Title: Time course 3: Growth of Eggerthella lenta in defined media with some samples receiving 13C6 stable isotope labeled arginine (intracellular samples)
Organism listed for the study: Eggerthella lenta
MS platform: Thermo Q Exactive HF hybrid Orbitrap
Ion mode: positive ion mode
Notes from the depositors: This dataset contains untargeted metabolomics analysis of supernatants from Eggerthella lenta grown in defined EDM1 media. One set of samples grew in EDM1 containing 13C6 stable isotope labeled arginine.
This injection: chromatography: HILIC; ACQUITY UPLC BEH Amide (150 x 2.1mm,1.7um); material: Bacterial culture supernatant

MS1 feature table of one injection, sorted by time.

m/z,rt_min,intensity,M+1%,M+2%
146.974,1.71,6.2e4,-,-
131.082,1.71,5.7e4,-,-
355.932,1.71,4.7e4,-,-
114.935,1.71,4.4e4,-,-
141.928,1.72,1.1e5,-,-
99.014,1.72,7.7e4,-,-
196.183,1.72,7.2e4,-,-
164.107,1.72,5.0e4,-,-
100.039,1.72,4.3e4,-,-
123.055,1.72,6.9e5,8,-
214.033,1.72,3.3e5,-,-
239.149,1.72,2.4e5,-,-
144.976,1.72,1.2e5,-,-
256.176,1.72,1.1e5,-,-
309.895,1.72,7.6e4,-,-
213.974,1.72,5.3e4,-,-
394.353,1.72,4.6e4,-,-
218.091,1.72,4.5e4,-,-
290.887,1.72,4.5e4,-,-
214.060,1.73,1.0e5,-,-
141.991,1.73,9.1e4,-,-
182.941,1.73,8.3e4,-,-
183.001,1.73,7.0e4,-,-
194.118,1.73,5.8e4,-,-
245.267,1.73,5.7e4,-,-
333.320,1.73,5.0e4,-,-
201.976,1.73,4.6e4,-,-
161.973,1.73,4.5e4,-,-
356.044,1.73,4.4e4,-,-
214.149,1.74,2.9e5,-,-
99.092,1.74,5.9e4,-,-
214.126,1.74,5.8e4,-,-
73.065,1.74,5.6e4,-,-
98.014,1.74,5.1e4,-,-
201.159,1.74,4.7e4,-,-
97.932,1.74,4.7e4,-,-
145.014,1.74,4.7e4,-,-
104.959,1.74,4.5e4,-,-
187.017,1.74,4.5e4,-,-
156.102,1.75,3.3e5,-,-
174.113,1.75,2.3e5,-,-
139.076,1.75,7.0e4,-,-
300.202,1.76,2.6e5,-,-
99.512,1.76,2.6e5,-,-
128.107,1.76,1.6e5,-,-
215.105,1.76,1.4e5,-,-
144.989,1.76,1.4e5,-,-
198.196,1.76,9.4e4,-,-
141.969,1.76,8.6e4,-,-
219.171,1.76,8.3e4,-,-
146.987,1.76,7.9e4,-,-
196.187,1.76,6.8e4,-,-
158.035,1.76,5.8e4,-,-
105.070,1.76,5.2e4,-,-
145.989,1.76,4.4e4,-,-
139.050,1.77,5.2e5,-,-
121.040,1.77,3.2e5,-,-
97.965,1.77,6.8e4,-,-
146.060,1.77,6.0e4,-,-
145.097,1.77,4.4e4,-,-
99.014,1.78,1.1e5,-,-
214.122,1.78,8.4e4,-,-
109.022,1.78,6.5e4,-,-
283.175,1.78,6.2e4,-,-
355.876,1.78,5.5e4,-,-
198.177,1.80,2.8e5,-,-
182.976,1.80,2.5e5,-,-
144.976,1.80,1.5e5,-,-
217.098,1.80,6.9e4,-,-
224.992,1.80,4.9e4,-,-
154.134,1.80,4.9e4,-,-
155.154,1.80,4.8e4,-,-
214.070,1.80,3.1e5,-,-
332.316,1.80,2.0e5,-,-
130.050,1.80,5.9e4,-,-
214.131,1.80,5.8e4,-,-
137.998,1.80,5.3e4,-,-
338.342,1.80,4.8e4,-,-
143.118,1.80,4.8e4,-,-
344.228,1.81,1.6e5,-,-
114.935,1.82,4.8e4,-,-
250.985,1.83,3.8e5,-,-
246.006,1.84,2.7e5,-,-
350.910,1.84,2.5e5,-,-
71.049,1.84,1.9e5,-,-
178.990,1.84,4.2e4,-,-
99.014,1.85,9.4e4,-,-
450.835,1.85,6.9e4,-,-
187.981,1.85,5.8e4,-,-
238.089,1.86,3.1e5,15,-
252.985,1.86,7.3e4,-,-
99.100,1.86,5.9e4,-,-
217.097,1.86,5.4e4,-,-
388.254,1.87,1.2e5,-,-
214.122,1.88,6.9e4,-,-
89.079,1.88,5.3e4,-,-
234.115,1.88,4.7e4,-,-
214.031,1.90,2.9e5,16,-
141.953,1.90,2.5e5,-,-
183.985,1.90,1.6e5,-,-
262.016,1.90,1.1e5,-,-
197.168,1.90,1.1e5,-,-
260.186,1.90,7.0e4,-,-
313.906,1.90,5.3e4,-,-
505.750,1.90,4.6e4,-,-
144.950,1.90,4.3e4,-,-
60.045,1.90,5.1e5,-,-
196.180,1.90,2.4e5,-,-
407.947,1.90,1.3e5,-,-
215.104,1.90,1.1e5,-,-
198.196,1.90,8.9e4,-,-
140.967,1.90,8.4e4,-,-
136.076,1.90,5.7e4,-,-
246.152,1.92,3.9e5,13,-
142.004,1.92,1.7e5,-,-
214.119,1.92,1.1e5,-,-
255.098,1.92,9.5e4,-,-
99.969,1.92,8.4e4,-,-
113.966,1.92,6.2e4,-,-
258.886,1.92,6.1e4,-,-
241.228,1.92,6.0e4,-,-
91.054,1.92,5.9e4,-,-
143.090,1.92,5.6e4,-,-
277.860,1.92,5.6e4,-,-
127.087,1.92,5.1e4,-,-
218.091,1.92,5.0e4,-,-
223.054,1.92,4.9e4,-,-
432.280,1.92,1.3e5,-,-
214.977,1.92,9.4e4,-,-
74.085,1.92,9.1e4,-,-
213.208,1.92,8.8e4,-,-
141.927,1.92,8.2e4,-,-
111.055,1.92,4.9e4,-,-
184.134,1.92,4.5e4,-,-
100.039,1.92,4.2e4,-,-
110.020,1.95,5.2e5,-,-
75.055,1.95,4.5e5,-,-
187.144,1.95,4.3e4,-,-
214.109,1.95,2.8e5,-,-
230.248,1.95,1.6e5,-,-
183.150,1.95,1.0e5,-,-
180.102,1.95,7.9e4,-,-
141.970,1.95,6.5e4,-,-
167.090,1.95,4.3e4,-,-
99.013,1.96,9.4e4,-,-
476.307,1.96,6.5e4,-,-
156.150,1.96,4.6e4,-,-
190.123,1.99,6.6e4,-,-
173.128,1.99,6.1e4,-,-
214.051,1.99,6.1e4,-,-
112.076,1.99,5.9e4,-,-
215.109,1.99,5.3e4,-,-
84.946,1.99,4.3e4,-,-
536.727,1.99,4.1e4,-,-
217.098,2.00,5.8e4,-,-
213.973,2.00,5.3e4,-,-
158.165,2.01,4.3e5,-,-
182.976,2.01,2.0e5,-,-
142.004,2.01,1.6e5,-,-
96.961,2.01,1.5e5,-,-
144.975,2.01,1.2e5,-,-
196.221,2.01,6.6e4,-,-
194.118,2.01,5.6e4,-,-
214.204,2.01,5.4e4,-,-
97.965,2.01,5.2e4,-,-
198.160,2.01,4.5e4,-,-
227.175,2.01,4.2e4,-,-
170.096,2.02,1.0e5,-,-
183.031,2.02,8.4e4,-,-
196.188,2.02,6.3e4,-,-
144.972,2.02,6.3e4,-,-
146.987,2.02,6.2e4,-,-
209.946,2.02,5.8e4,-,-
159.027,2.02,4.8e4,-,-
115.095,2.02,4.7e4,-,-
125.090,2.02,4.2e4,-,-
128.963,2.02,4.1e4,-,-
232.137,2.03,6.0e4,-,-
214.972,2.05,1.4e5,-,-
213.213,2.05,1.3e5,-,-
520.333,2.05,5.2e4,-,-
215.105,2.06,8.8e4,-,-
214.112,2.07,1.9e5,-,-
197.168,2.07,9.7e4,-,-
234.115,2.07,5.7e4,-,-
296.135,2.08,1.2e5,-,-
99.969,2.08,7.0e4,-,-
182.994,2.09,2.0e5,-,-
99.014,2.09,8.9e4,-,-
172.153,2.09,8.3e4,-,-
201.976,2.09,5.4e4,-,-
176.960,2.09,5.1e4,-,-
159.149,2.09,4.3e4,-,-
133.927,2.10,5.4e4,-,-
197.980,2.10,5.1e4,-,-
404.816,2.10,4.9e4,-,-
143.118,2.10,4.7e4,-,-
84.045,2.10,4.6e4,-,-
214.147,2.11,2.7e5,-,-
232.114,2.11,4.3e4,-,-
183.985,2.12,1.0e5,-,-
182.970,2.12,8.3e4,-,-
141.991,2.12,7.7e4,-,-
168.066,2.12,7.4e4,-,-
217.098,2.12,4.9e4,-,-
277.860,2.12,4.3e4,-,-
214.109,2.13,3.8e5,-,-
130.159,2.13,3.7e5,-,-
141.970,2.13,1.0e5,-,-
183.002,2.13,7.6e4,-,-
214.056,2.13,7.1e4,-,-
99.969,2.13,6.9e4,-,-
159.169,2.13,4.4e4,-,-
208.170,2.13,4.4e4,-,-
198.177,2.14,2.9e5,-,-
141.953,2.14,2.7e5,-,-
214.067,2.14,2.3e5,-,-
144.976,2.14,1.2e5,-,-
144.977,2.14,1.1e5,-,-
276.897,2.14,7.2e4,-,-
211.107,2.14,6.4e4,-,-
564.360,2.14,5.0e4,-,-
208.181,2.15,1.5e5,-,-
78.042,2.15,5.3e4,-,-
214.133,2.15,5.2e4,-,-
137.108,2.15,4.3e4,-,-
131.082,2.16,2.6e5,-,-
215.105,2.16,8.9e4,-,-
214.116,2.17,1.2e5,-,-
371.957,2.17,5.1e4,-,-
90.507,2.17,4.3e4,-,-
150.055,2.18,4.2e4,-,-
274.274,2.19,1.9e5,-,-
226.028,2.19,1.2e5,-,-
213.209,2.19,8.1e4,-,-
214.977,2.19,7.9e4,-,-
154.134,2.19,4.3e4,-,-
214.142,2.21,1.0e5,-,-
99.014,2.21,8.6e4,-,-
208.170,2.21,5.2e4,-,-
206.067,2.21,4.2e4,-,-
357.824,2.21,4.1e4,-,-
214.060,2.22,8.9e4,-,-
214.122,2.22,7.5e4,-,-
256.176,2.22,4.9e4,-,-
182.995,2.23,2.1e5,-,-
214.064,2.23,9.3e4,-,-
214.126,2.23,7.0e4,-,-
214.050,2.23,6.3e4,-,-
110.060,2.23,5.7e4,-,-
432.238,2.23,5.3e4,-,-
432.823,2.23,4.7e4,-,-
180.150,2.23,4.6e4,-,-
182.976,2.24,2.1e5,-,-
74.094,2.24,1.8e5,-,-
224.074,2.24,1.7e5,-,-
96.961,2.24,1.5e5,-,-
144.976,2.24,9.7e4,-,-
214.180,2.24,5.9e4,-,-
145.170,2.24,4.4e4,-,-
213.975,2.24,4.3e4,-,-
214.071,2.25,3.1e5,-,-
74.100,2.25,1.4e5,-,-
74.108,2.25,7.6e4,-,-
141.102,2.25,4.1e4,-,-
100.039,2.25,4.1e4,-,-
182.994,2.26,2.0e5,-,-
316.321,2.26,9.0e4,-,-
345.037,2.26,7.9e4,-,-
214.119,2.27,7.4e4,-,-
228.232,2.27,5.4e4,-,-
213.869,2.27,4.3e4,-,-
142.004,2.28,1.6e5,-,-
197.168,2.28,8.5e4,-,-
187.017,2.28,5.5e4,-,-
407.824,2.28,5.2e4,-,-
178.035,2.28,4.2e4,-,-
87.092,2.29,6.5e5,-,-
99.014,2.29,1.0e5,-,-
214.138,2.31,6.3e4,-,-
239.149,2.32,6.7e4,-,-
99.969,2.32,6.1e4,-,-
88.968,2.32,4.6e4,-,-
332.316,2.33,3.4e5,24,-
215.105,2.33,1.1e5,-,-
214.054,2.33,7.2e4,-,-
92.017,2.33,7.0e4,-,-
337.121,2.33,5.6e4,-,-
186.957,2.33,5.3e4,-,-
432.822,2.33,4.8e4,-,-
198.160,2.33,4.2e4,-,-
136.022,2.34,6.7e4,-,-
223.054,2.34,5.8e4,-,-
145.105,2.34,4.8e4,-,-
232.113,2.34,4.6e4,-,-
113.035,2.35,6.8e5,-,-
378.906,2.35,6.5e5,13,-
214.033,2.35,3.0e5,-,-
310.889,2.35,1.2e5,-,-
376.911,2.35,8.2e4,-,-
141.928,2.35,8.2e4,-,-
182.940,2.35,6.9e4,-,-
214.060,2.35,6.4e4,-,-
343.882,2.35,5.9e4,-,-
253.003,2.35,5.7e4,-,-
213.975,2.35,5.4e4,-,-
76.039,2.35,5.0e4,-,-
156.150,2.35,4.9e4,-,-
214.180,2.35,4.6e4,-,-
277.860,2.35,4.1e4,-,-
288.290,2.36,5.2e5,18,-
214.109,2.36,2.9e5,-,-
198.177,2.36,2.5e5,-,-
444.928,2.36,2.0e5,-,-
330.895,2.36,2.0e5,-,-
118.032,2.36,1.7e5,-,-
182.190,2.36,1.5e5,-,-
251.008,2.36,1.2e5,-,-
458.815,2.36,1.1e5,-,-
196.156,2.36,1.1e5,-,-
419.316,2.36,8.9e4,-,-
352.914,2.36,6.5e4,-,-
267.043,2.36,6.0e4,-,-
198.174,2.36,5.4e4,-,-
90.091,2.36,5.1e4,-,-
117.074,2.36,4.7e4,-,-
351.916,2.37,2.4e5,-,-
182.994,2.37,2.4e5,-,-
214.150,2.37,2.4e5,-,-
183.985,2.37,1.3e5,-,-
90.037,2.37,1.1e5,-,-
112.018,2.37,1.1e5,-,-
141.991,2.37,7.0e4,-,-
99.969,2.37,6.9e4,-,-
198.194,2.37,6.5e4,-,-
99.014,2.37,5.9e4,-,-
150.055,2.37,5.0e4,-,-
194.118,2.37,5.0e4,-,-
109.022,2.37,4.2e4,-,-
196.183,2.38,9.9e4,-,-
182.998,2.38,9.5e4,-,-
196.220,2.38,7.4e4,-,-
215.109,2.38,6.3e4,-,-
141.947,2.38,5.8e4,-,-
438.379,2.38,4.2e4,-,-
214.144,2.40,1.7e5,-,-
198.195,2.40,9.4e4,-,-
217.098,2.40,5.6e4,-,-
131.086,2.40,5.6e4,-,-
170.081,2.40,5.3e4,-,-
182.938,2.41,4.7e4,-,-
151.097,2.41,4.7e4,-,-
371.947,2.42,6.1e4,-,-
110.522,2.42,6.1e4,-,-
196.118,2.42,5.3e4,-,-
214.070,2.43,2.8e5,-,-
196.153,2.43,6.7e4,-,-
143.118,2.44,5.8e4,-,-
99.969,2.44,5.5e4,-,-
407.823,2.44,4.6e4,-,-
198.177,2.45,2.8e5,-,-
183.962,2.45,6.1e4,-,-
155.154,2.45,4.9e4,-,-
165.139,2.45,4.2e4,-,-
214.972,2.46,1.3e5,-,-
213.213,2.46,1.3e5,-,-
214.064,2.46,1.2e5,-,-
214.119,2.46,1.1e5,-,-
214.057,2.46,8.6e4,-,-
141.989,2.46,7.9e4,-,-
233.122,2.47,5.5e4,-,-
140.967,2.47,5.4e4,-,-
182.022,2.47,4.3e4,-,-
272.295,2.48,2.3e5,-,-
248.863,2.48,7.0e4,-,-
87.004,2.48,6.7e4,-,-
74.085,2.48,6.5e4,-,-
241.228,2.48,5.4e4,-,-
77.039,2.49,5.8e5,-,-
141.953,2.49,2.6e5,-,-
214.036,2.49,2.0e5,-,-
197.168,2.49,8.7e4,-,-
141.991,2.49,6.2e4,-,-
214.054,2.49,4.3e4,-,-
214.147,2.50,2.8e5,-,-
100.932,2.50,2.7e5,-,-
182.976,2.50,1.8e5,-,-
144.976,2.50,9.6e4,-,-
99.014,2.50,7.6e4,-,-
99.969,2.50,5.8e4,-,-
190.053,2.50,5.6e4,-,-
97.965,2.50,5.2e4,-,-
159.027,2.50,5.1e4,-,-
187.017,2.50,4.9e4,-,-
98.014,2.50,4.1e4,-,-
182.995,2.51,1.8e5,-,-
316.321,2.51,1.2e5,-,-
144.977,2.51,8.5e4,-,-
246.243,2.51,6.8e4,-,-
214.045,2.51,6.8e4,-,-
